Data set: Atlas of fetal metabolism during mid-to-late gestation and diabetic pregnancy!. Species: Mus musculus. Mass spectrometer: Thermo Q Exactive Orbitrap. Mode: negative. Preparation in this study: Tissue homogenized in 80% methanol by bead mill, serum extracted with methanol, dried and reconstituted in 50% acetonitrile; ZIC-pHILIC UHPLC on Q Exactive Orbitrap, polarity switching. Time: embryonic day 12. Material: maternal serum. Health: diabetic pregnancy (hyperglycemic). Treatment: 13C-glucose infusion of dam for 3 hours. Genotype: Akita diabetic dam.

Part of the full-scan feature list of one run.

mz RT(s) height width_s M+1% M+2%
221.0857 416 4.4e5 42 - -
217.0620 416 3.6e5 36 - -
215.0093 416 3.0e5 27 - -
221.1404 416 2.8e5 21 - -
217.0714 416 2.2e5 36 - -
96.9585 416 2.1e5 28 - -
275.0528 416 2.0e5 27 - -
209.0286 416 1.7e5 34 - -
110.8973 416 1.1e5 28 - -
223.1385 416 9.8e4 15 - -
147.0395 416 9.5e4 12 - -
277.0497 416 8.7e4 15 - -
96.9619 416 8.4e4 19 - -
96.9552 416 6.9e4 15 - -
72.0075 416 6.5e4 12 - -
193.0246 416 6.5e4 34 - -
100.9694 416 5.6e4 18 - -
265.9959 420 4.1e5 21 - -
195.0783 420 3.4e5 12 22 -
263.9977 420 3.3e5 24 - -
217.0177 420 3.0e5 27 - -
133.0504 420 3.0e5 27 - -
195.0183 420 2.2e5 30 - -
96.9432 420 2.0e5 28 - -
96.9647 420 1.6e5 12 - -
211.9720 420 1.5e5 21 - -
196.0629 420 1.4e5 34 - -
453.0519 420 1.1e5 24 - -
213.9697 420 1.1e5 18 - -
102.0180 420 8.5e4 27 - -
157.0489 420 7.5e4 128 - -
159.0646 420 7.3e4 39 - -
385.1041 423 5.0e5 18 - -
382.1018 423 4.7e5 15 - -
386.1078 423 4.4e5 15 - -
375.1126 423 4.2e5 18 - -
217.0201 423 4.1e5 24 - -
215.0175 423 3.5e5 39 - -
269.0616 423 3.5e5 24 - -
225.0527 423 2.7e5 36 - -
215.0549 423 2.4e5 33 - -
388.1237 423 2.1e5 15 - -
387.1107 423 2.0e5 15 - -
376.1157 423 1.9e5 15 - -
215.0143 423 1.7e5 45 - -
223.0372 423 1.5e5 39 - -
96.9205 423 1.3e5 25 - -
392.1285 423 1.1e5 12 - -
161.0075 423 1.1e5 12 - -
295.5749 423 9.9e4 12 - -
217.0545 423 9.8e4 42 - -
124.9992 423 9.5e4 15 - -
108.9003 423 9.3e4 24 - -
233.0295 423 8.6e4 18 - -
203.0736 423 8.6e4 15 - -
304.0148 423 7.3e4 21 - -
142.0492 423 5.4e4 18 - -
403.0521 426 5.1e5 18 - -
195.0209 426 4.1e5 15 - -
195.0808 426 3.1e5 9 24 -
194.9777 426 2.9e5 21 - -
190.5327 426 2.7e5 18 - -
316.1135 426 2.4e5 18 27 -
103.0291 426 2.3e5 15 - -
292.0710 426 1.9e5 15 - -
115.0020 426 1.9e5 46 - -
222.9613 426 1.5e5 39 - -
377.1190 426 1.4e5 18 - -
403.0799 426 1.3e5 15 - -
212.0192 426 1.1e5 15 - -
378.1225 426 1.1e5 24 - -
409.1001 426 1.0e5 15 - -
190.0373 426 8.9e4 24 - -
216.9826 426 7.4e4 30 - -
292.1026 426 4.9e4 12 - -
221.0894 429 5.4e5 21 - -
221.0175 429 5.3e5 21 - -
221.0603 429 4.1e5 39 - -
280.0628 429 3.1e5 18 - -
293.0090 429 2.3e5 18 - -
221.0659 429 1.8e5 39 - -
223.0866 429 1.7e5 39 - -
218.0082 429 1.6e5 33 - -
218.0761 429 1.4e5 36 - -
117.0177 429 1.4e5 62 - -
222.9588 429 1.3e5 21 - -
318.0401 429 1.2e5 18 - -
283.0732 429 1.2e5 12 - -
221.0293 429 1.1e5 27 - -
322.1337 429 1.0e5 12 - -
353.0876 429 9.7e4 15 - -
155.0575 429 8.5e4 24 - -
337.0988 429 8.1e4 12 - -
170.0555 429 7.8e4 15 - -
154.0401 429 7.6e4 15 - -
219.0704 429 5.9e4 18 - -
221.0150 432 5.6e5 36 - -
121.0398 432 4.0e5 12 - -
215.0453 432 3.8e5 36 - -
181.9643 432 3.5e5 12 - -
